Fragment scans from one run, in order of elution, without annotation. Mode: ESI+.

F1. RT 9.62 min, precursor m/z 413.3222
high (>33%): 413.324. mid (8-33%): 371.162, 372.167. low (<8%): 90.977, 227.776, 231.736.

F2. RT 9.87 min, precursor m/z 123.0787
high (>33%): 82.053. low (<8%): 54.034, 81.045, 83.060, 95.060, 123.079.

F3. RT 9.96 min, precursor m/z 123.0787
high (>33%): 82.053. low (<8%): 54.034, 81.045, 83.060, 95.061, 123.079.

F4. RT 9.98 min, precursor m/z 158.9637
high (>33%): 90.977. low (<8%): 65.094, 117.093, 118.040, 132.056, 137.895.

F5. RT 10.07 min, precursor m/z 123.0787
high (>33%): 82.053. low (<8%): 59.073, 79.884, 81.045, 92.930, 123.079.

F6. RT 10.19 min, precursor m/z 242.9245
high (>33%): 106.951, 161.082, 202.108. mid (8-33%): 179.092, 220.119. low (<8%): 71.086, 120.056, 175.098, 182.949, 201.099.

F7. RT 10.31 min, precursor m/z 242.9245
high (>33%): 106.951, 161.082, 202.109. mid (8-33%): 179.093, 220.119. low (<8%): 71.086, 90.976, 97.076, 120.055, 142.159, 200.092, 232.249.

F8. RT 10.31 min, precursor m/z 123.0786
high (>33%): 82.053. low (<8%): 54.034, 81.045, 83.060, 95.060, 123.079.

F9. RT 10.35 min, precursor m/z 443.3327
high (>33%): 443.335. mid (8-33%): 401.300, 402.303. low (<8%): 90.977, 129.057, 248.827, 396.745.

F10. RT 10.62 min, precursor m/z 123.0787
high (>33%): 82.053. low (<8%): 54.034, 81.045, 83.060, 95.060, 123.079.

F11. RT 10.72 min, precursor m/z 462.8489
high (>33%): 90.977, 158.964. mid (8-33%): 122.924. low (<8%): 72.974, 248.778, 252.992.

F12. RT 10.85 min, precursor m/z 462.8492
high (>33%): 90.977, 158.964. mid (8-33%): 122.924. low (<8%): 54.921, 70.904, 284.148.

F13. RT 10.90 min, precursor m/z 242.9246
high (>33%): 106.951, 161.082, 202.109. mid (8-33%): 179.093, 220.120. low (<8%): 57.070, 90.977, 119.060, 130.159, 142.159, 160.074, 200.093, 201.096, 201.115.

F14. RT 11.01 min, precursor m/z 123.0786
high (>33%): 82.053. low (<8%): 54.034, 81.045, 83.060, 95.060, 123.079.

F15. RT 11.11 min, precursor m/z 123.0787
high (>33%): 82.053. low (<8%): 81.045, 95.060, 123.079.

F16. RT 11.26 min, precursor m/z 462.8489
high (>33%): 90.977, 158.964. mid (8-33%): 122.924. low (<8%): 394.982, 404.457.

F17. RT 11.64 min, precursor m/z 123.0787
high (>33%): 82.053. low (<8%): 81.045, 123.080.

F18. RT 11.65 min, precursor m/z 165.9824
high (>33%): 142.967. mid (8-33%): 124.087, 165.983. low (<8%): 83.024, 83.060, 83.930, 97.076, 107.060, 122.071, 123.066, 124.051, 124.075, 124.956, 148.087.

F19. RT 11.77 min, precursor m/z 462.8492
high (>33%): 90.977, 158.964. mid (8-33%): 122.924. low (<8%): 73.940, 117.889, 123.886, 170.983, 190.913.

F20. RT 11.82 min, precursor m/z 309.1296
high (>33%): 90.977, 309.130. mid (8-33%): 158.964. low (<8%): 115.008, 124.003, 146.183, 160.843, 226.146, 303.820.

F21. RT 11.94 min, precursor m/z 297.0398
high (>33%): 113.071, 171.021, 187.016, 215.011, 233.022. mid (8-33%): 189.032, 205.027, 212.048, 228.020, 256.038, 274.025. low (<8%): 85.076, 201.072, 230.035.

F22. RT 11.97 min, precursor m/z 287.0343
high (>33%): 204.982, 222.993. mid (8-33%): 246.009. low (<8%): 113.071, 116.972, 118.967, 155.975, 235.895, 240.939, 241.004, 263.890.

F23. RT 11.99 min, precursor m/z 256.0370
high (>33%): 113.071, 171.021, 187.016, 189.032, 215.011. mid (8-33%): 205.027, 212.048, 233.022. low (<8%): 85.076, 170.025, 173.001, 191.012, 228.043, 256.037.

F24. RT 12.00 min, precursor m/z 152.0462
high (>33%): 88.003, 111.019, 115.963. mid (8-33%): 78.998, 100.013, 133.973, 138.979. low (<8%): 69.993, 89.001, 91.008, 108.055, 112.017, 116.971, 117.959.

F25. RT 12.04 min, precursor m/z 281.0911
high (>33%): 199.039, 217.049. mid (8-33%): 84.960, 235.060, 240.065. low (<8%): 102.970, 171.044, 189.054.

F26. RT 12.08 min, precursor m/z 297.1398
high (>33%): 113.071, 201.072. mid (8-33%): 170.025, 171.021, 187.016, 215.011, 219.082, 224.088, 228.019, 232.928, 233.022, 234.040, 250.938, 274.025.

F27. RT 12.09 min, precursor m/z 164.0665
high (>33%): 82.014, 100.024, 115.087. mid (8-33%): 118.035, 123.040, 131.002, 149.012. low (<8%): 56.965, 116.090, 121.957, 123.954, 132.049, 140.972, 141.052.

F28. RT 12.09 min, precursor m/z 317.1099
high (>33%): 203.032, 221.042. mid (8-33%): 84.960, 88.953, 196.907, 217.050, 226.917, 239.053, 239.885, 241.883, 252.875, 252.895, 269.896, 270.907.

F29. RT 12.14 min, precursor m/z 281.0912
high (>33%): 199.039, 217.049. mid (8-33%): 84.960, 235.060, 240.065. low (<8%): 102.970, 171.044, 189.054.

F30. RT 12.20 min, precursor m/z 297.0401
high (>33%): 113.071, 171.021, 201.072, 215.011, 228.019, 233.022. mid (8-33%): 187.016, 189.032, 205.027, 214.975, 230.035, 232.985, 256.037, 274.025.

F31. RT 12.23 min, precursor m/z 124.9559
high (>33%): 81.014, 90.020. mid (8-33%): 60.958, 72.009, 83.060. low (<8%): 56.050, 79.054, 81.044, 83.930, 84.045, 96.044, 97.065, 101.025, 102.022.

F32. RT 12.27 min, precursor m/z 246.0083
high (>33%): 204.982, 222.993, 223.067. mid (8-33%): 176.972, 180.955, 205.056, 246.009. low (<8%): 113.071, 116.951, 179.077, 180.984, 194.983, 195.072, 228.232.

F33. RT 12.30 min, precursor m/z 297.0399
high (>33%): 113.071, 171.021, 187.016, 201.072, 215.011, 228.020, 233.022. mid (8-33%): 189.032, 214.975, 231.899, 232.985, 256.038, 274.025. low (<8%): 205.027.

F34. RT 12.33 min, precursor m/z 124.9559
high (>33%): 81.014, 90.020. mid (8-33%): 60.958, 83.060. low (<8%): 72.009, 79.054, 81.044, 83.930, 84.044, 84.056, 101.026, 102.022, 107.085, 120.032.

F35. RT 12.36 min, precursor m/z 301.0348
high (>33%): 113.071. mid (8-33%): 114.079, 187.016, 188.024, 260.009. low (<8%): 115.979, 170.985, 202.004, 205.027, 208.014, 235.871, 236.876, 253.881, 254.887.

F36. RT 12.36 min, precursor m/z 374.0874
high (>33%): 113.071, 187.016, 188.024, 253.880, 260.009. mid (8-33%): 114.079, 205.027, 248.045, 279.896. low (<8%): 190.003, 197.891, 202.003, 284.092, 309.875.

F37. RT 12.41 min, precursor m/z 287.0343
high (>33%): 204.982, 222.993. mid (8-33%): 246.009. low (<8%): 113.071, 149.012, 221.996, 240.939.

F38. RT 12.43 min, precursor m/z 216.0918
high (>33%): 133.928, 151.938, 193.076. mid (8-33%): 150.966, 152.071, 174.954, 175.066. low (<8%): 92.900, 132.955, 133.956, 151.965, 152.965, 169.950, 216.092.

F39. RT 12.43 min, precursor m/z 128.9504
high (>33%): 85.007, 86.006, 111.968. mid (8-33%): 88.076, 94.012, 95.012. low (<8%): 77.001, 84.015, 93.020, 97.015, 108.023, 109.022, 112.100, 122.019.

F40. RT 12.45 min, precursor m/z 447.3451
high (>33%): 304.951, 321.955. mid (8-33%): 113.071, 322.958, 349.949. low (<8%): 54.932, 135.956, 243.174, 298.864, 347.970.

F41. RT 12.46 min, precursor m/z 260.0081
high (>33%): 113.071. mid (8-33%): 114.079, 177.007, 188.024. low (<8%): 115.979, 149.012, 155.975, 172.953, 173.000, 173.024, 187.017, 191.012, 205.027, 208.014.

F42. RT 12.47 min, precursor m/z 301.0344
high (>33%): 113.071. mid (8-33%): 114.079, 187.016, 188.024, 205.027, 260.009. low (<8%): 170.985, 202.003, 208.014, 214.004, 220.014, 236.878, 253.880, 254.888.

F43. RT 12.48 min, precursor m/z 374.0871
high (>33%): 113.071, 187.016, 188.024, 205.027, 253.880, 260.009. mid (8-33%): 114.079, 202.003, 204.019, 222.030, 248.045, 276.896, 279.895, 284.092.

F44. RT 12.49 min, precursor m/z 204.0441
high (>33%): 145.008, 163.018, 181.029. mid (8-33%): 121.958, 151.018, 192.116. low (<8%): 111.968, 113.964, 133.008, 139.969, 139.982, 160.057, 186.034, 204.044.

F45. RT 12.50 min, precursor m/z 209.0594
high (>33%): 84.960, 135.023, 209.060. mid (8-33%): 102.970, 117.959, 123.023, 125.986, 126.972, 140.951, 143.997, 144.982, 153.034, 173.039. low (<8%): 126.957.

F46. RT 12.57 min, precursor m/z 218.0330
high (>33%): 131.001, 149.012, 176.972, 177.007, 194.982, 195.072. mid (8-33%): 128.951, 135.926, 146.961, 152.964, 153.937, 167.023, 177.061, 195.018.

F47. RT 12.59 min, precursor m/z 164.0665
high (>33%): 100.024. mid (8-33%): 82.014, 115.087, 118.035, 123.040, 149.012. low (<8%): 56.965, 105.033, 121.958, 123.955, 131.001, 132.049, 140.973, 141.051.

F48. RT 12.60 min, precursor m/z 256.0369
high (>33%): 113.071, 171.021, 187.016, 189.032, 215.011, 233.022. mid (8-33%): 205.027, 212.048. low (<8%): 85.076, 173.001, 191.011, 222.029, 228.043, 256.038.

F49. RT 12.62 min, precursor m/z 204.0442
high (>33%): 163.018, 181.029. mid (8-33%): 113.964, 121.958, 145.007, 151.018. low (<8%): 111.968, 131.974, 133.008, 139.968, 139.982, 160.057, 186.034, 192.116.

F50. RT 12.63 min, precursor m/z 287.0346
high (>33%): 204.982, 222.993. mid (8-33%): 246.009. low (<8%): 113.071, 149.012, 222.897, 241.004.

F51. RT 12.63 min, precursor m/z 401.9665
high (>33%): 215.011, 233.022. mid (8-33%): 113.071, 171.022, 187.016, 189.032, 256.038, 264.871. low (<8%): 205.028, 226.893, 252.909, 282.883, 304.952, 308.808.

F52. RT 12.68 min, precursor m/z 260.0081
high (>33%): 113.071. mid (8-33%): 114.079, 177.008, 188.024. low (<8%): 115.979, 149.012, 155.975, 170.985, 173.001, 187.016, 191.011, 202.004, 208.015, 215.012.

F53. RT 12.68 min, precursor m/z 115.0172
high (>33%): 58.065, 87.092. mid (8-33%): 56.050. low (<8%): 71.029.

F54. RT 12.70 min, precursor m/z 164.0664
high (>33%): 100.024, 118.035. mid (8-33%): 82.014, 115.087, 123.040, 149.012. low (<8%): 105.033, 113.964, 121.958, 123.955, 131.001, 132.049, 140.972, 141.051.

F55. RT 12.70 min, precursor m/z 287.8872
high (>33%): 204.982, 222.993. mid (8-33%): 223.995, 246.009. low (<8%): 113.071, 197.891, 205.984, 222.899, 223.919, 226.892, 241.880.

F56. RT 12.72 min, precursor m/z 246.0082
high (>33%): 204.983, 222.993. mid (8-33%): 113.071, 176.972, 186.009, 193.003, 194.983, 203.904, 204.019, 222.030, 223.066, 246.009. low (<8%): 128.951, 146.962.

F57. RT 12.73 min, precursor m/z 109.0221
high (>33%): 86.006, 87.004. mid (8-33%): 95.012, 96.010. low (<8%): 68.918, 76.930, 103.029.

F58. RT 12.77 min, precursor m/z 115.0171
high (>33%): 58.065, 87.092. mid (8-33%): 56.050. low (<8%): 71.029.

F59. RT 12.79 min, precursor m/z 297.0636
high (>33%): 113.071, 171.021, 187.016, 215.011, 233.022. mid (8-33%): 189.032, 205.027, 256.037. low (<8%): 85.076, 201.072, 212.048, 232.924, 250.933, 251.884.

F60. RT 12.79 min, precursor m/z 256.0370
high (>33%): 113.071, 171.021, 187.016, 189.032, 215.011. mid (8-33%): 205.027, 233.022. low (<8%): 85.076, 173.001, 212.048, 256.038.

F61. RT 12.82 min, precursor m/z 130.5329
high (>33%): 87.004, 113.963. mid (8-33%): 96.009. low (<8%): 72.937, 77.999, 86.006, 99.013, 110.020, 111.968, 114.965.

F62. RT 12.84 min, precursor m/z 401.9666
high (>33%): 215.011, 233.022. mid (8-33%): 113.071, 171.021, 187.016, 189.032, 256.038, 264.873. low (<8%): 205.027, 212.049, 282.883, 304.952, 308.807, 336.802.

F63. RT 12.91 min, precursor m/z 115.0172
high (>33%): 58.065, 87.092. mid (8-33%): 56.050. low (<8%): 71.029.

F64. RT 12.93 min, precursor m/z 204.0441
high (>33%): 145.008, 163.018, 181.029. mid (8-33%): 121.958, 139.982, 151.018. low (<8%): 97.008, 111.968, 113.964, 133.007, 139.968, 162.031, 186.034, 204.045.

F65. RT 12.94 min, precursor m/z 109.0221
high (>33%): 86.006, 87.004. mid (8-33%): 95.012, 96.009.

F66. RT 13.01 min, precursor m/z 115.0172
high (>33%): 58.065, 87.092. mid (8-33%): 56.050. low (<8%): 71.029.

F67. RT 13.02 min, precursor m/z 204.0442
high (>33%): 145.007, 163.018, 181.029. mid (8-33%): 121.958, 139.982, 151.018. low (<8%): 97.008, 113.964, 125.003, 133.008, 137.039, 162.031, 186.034, 204.044.

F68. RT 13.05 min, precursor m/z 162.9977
high (>33%): 105.033, 121.958, 139.982. mid (8-33%): 80.945, 116.966, 140.030, 145.008, 151.018. low (<8%): 80.931, 97.008, 121.095, 133.008, 138.986, 139.105.

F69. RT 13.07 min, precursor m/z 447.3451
high (>33%): 304.950, 321.955. mid (8-33%): 322.956, 347.968, 349.949, 350.820. low (<8%): 69.880, 138.115, 222.910, 307.939, 364.663, 366.848, 437.012.

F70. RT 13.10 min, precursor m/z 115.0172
high (>33%): 58.065, 87.092. mid (8-33%): 56.050. low (<8%): 71.029.

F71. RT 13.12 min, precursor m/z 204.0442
high (>33%): 139.982, 145.007, 163.018, 181.029. mid (8-33%): 121.958, 151.018. low (<8%): 97.007, 111.968, 113.964, 125.002, 133.008, 162.031, 186.034, 204.044.

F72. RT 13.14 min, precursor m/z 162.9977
high (>33%): 121.958, 139.982. mid (8-33%): 105.033, 116.966, 145.007, 151.018. low (<8%): 80.932, 80.945, 97.007, 98.955, 121.094, 133.007, 138.986, 140.030.

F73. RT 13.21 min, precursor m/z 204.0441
high (>33%): 163.018, 181.029. mid (8-33%): 121.958, 139.982, 145.008, 151.018. low (<8%): 97.008, 125.002, 133.007, 135.023, 138.986, 162.030, 186.034, 204.044.

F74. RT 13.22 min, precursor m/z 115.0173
high (>33%): 58.065, 87.092. mid (8-33%): 56.050. low (<8%): 71.029.

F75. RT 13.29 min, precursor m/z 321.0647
high (>33%): 229.018, 246.979, 274.851. mid (8-33%): 199.008, 211.008, 224.927, 228.969, 246.857, 256.840, 280.954. low (<8%): 50.051, 120.959.

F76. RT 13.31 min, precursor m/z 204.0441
high (>33%): 145.008, 163.018, 181.029. mid (8-33%): 121.958, 139.982, 151.018. low (<8%): 97.008, 125.003, 133.008, 135.023, 138.986, 162.030, 186.034, 204.045.

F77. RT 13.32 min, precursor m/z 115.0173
high (>33%): 58.065, 87.092. mid (8-33%): 56.050. low (<8%): 71.029.

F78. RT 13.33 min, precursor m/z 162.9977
high (>33%): 121.958, 139.982. mid (8-33%): 80.945, 105.033, 116.966, 145.008. low (<8%): 80.931, 97.008, 98.956, 121.095, 133.008, 138.986, 140.030, 151.018.

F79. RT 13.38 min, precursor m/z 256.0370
high (>33%): 113.071, 171.021, 187.016, 189.032, 215.011. mid (8-33%): 173.911, 205.027, 212.048, 233.022. low (<8%): 85.076, 135.023, 214.990, 233.001, 256.038.

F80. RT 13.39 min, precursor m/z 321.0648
high (>33%): 228.968, 229.018, 246.979, 274.853. mid (8-33%): 199.008, 211.008, 224.927, 256.841. low (<8%): 56.916, 57.016, 79.905, 80.941, 89.950, 289.025.

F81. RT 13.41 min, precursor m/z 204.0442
high (>33%): 145.008, 163.018, 181.029. mid (8-33%): 121.958, 139.982, 151.018. low (<8%): 97.007, 116.966, 125.002, 133.008, 138.987, 162.031, 186.034, 204.045.

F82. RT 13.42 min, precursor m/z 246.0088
high (>33%): 203.904, 222.993. mid (8-33%): 176.972, 186.009, 193.003, 204.019, 204.982, 222.030. low (<8%): 146.962, 164.984, 166.987, 180.888, 180.957, 246.009.

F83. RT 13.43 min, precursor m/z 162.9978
high (>33%): 121.958, 139.982. mid (8-33%): 105.033, 116.966, 145.008. low (<8%): 80.931, 80.945, 97.007, 98.955, 133.008, 135.032, 138.986, 140.030, 151.018.

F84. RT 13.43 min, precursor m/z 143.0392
high (>33%): 120.024. mid (8-33%): 79.018, 88.023, 97.008. low (<8%): 56.965, 60.958, 60.987, 70.013, 78.997, 97.028, 102.013, 102.022, 118.968, 143.040.

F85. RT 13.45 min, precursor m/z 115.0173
high (>33%): 58.065, 87.092. mid (8-33%): 56.050. low (<8%): 71.029.

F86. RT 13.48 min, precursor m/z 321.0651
high (>33%): 228.969, 229.019, 246.979. mid (8-33%): 199.008, 224.927, 274.852. low (<8%): 147.954, 149.012, 211.007, 228.022, 256.842, 280.954.

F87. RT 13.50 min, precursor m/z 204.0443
high (>33%): 145.008, 163.018, 181.029. mid (8-33%): 121.958, 139.982, 151.018. low (<8%): 97.007, 125.002, 133.007, 135.023, 137.039, 162.031, 186.034, 204.045.

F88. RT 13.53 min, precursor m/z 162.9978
high (>33%): 121.958, 139.982. mid (8-33%): 80.946, 105.033, 116.966, 145.008, 151.018. low (<8%): 80.931, 97.007, 133.008, 135.024, 135.031, 137.039, 138.986.

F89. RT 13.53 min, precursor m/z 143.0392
high (>33%): 120.024. mid (8-33%): 79.018, 88.023, 97.008. low (<8%): 56.965, 60.958, 60.987, 70.013, 78.997, 97.028, 102.013, 102.022, 118.968, 143.040.

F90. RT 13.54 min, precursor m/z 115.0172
high (>33%): 58.065, 87.092. mid (8-33%): 56.050. low (<8%): 71.029.

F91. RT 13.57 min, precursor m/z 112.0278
high (>33%): 70.942, 84.015, 93.020. mid (8-33%): 56.965, 70.958, 75.010, 88.004, 88.952, 89.002, 97.009, 98.007. low (<8%): 79.018, 88.023, 90.015.

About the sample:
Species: Hylobates lar
Instrument: Q Exactive
Preparation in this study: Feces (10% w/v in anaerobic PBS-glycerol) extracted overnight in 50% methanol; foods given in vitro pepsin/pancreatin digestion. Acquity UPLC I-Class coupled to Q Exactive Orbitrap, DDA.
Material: feces
Method: LC-MS/MS, Q Exactive, DDA
Extract: 50% methanol
Project: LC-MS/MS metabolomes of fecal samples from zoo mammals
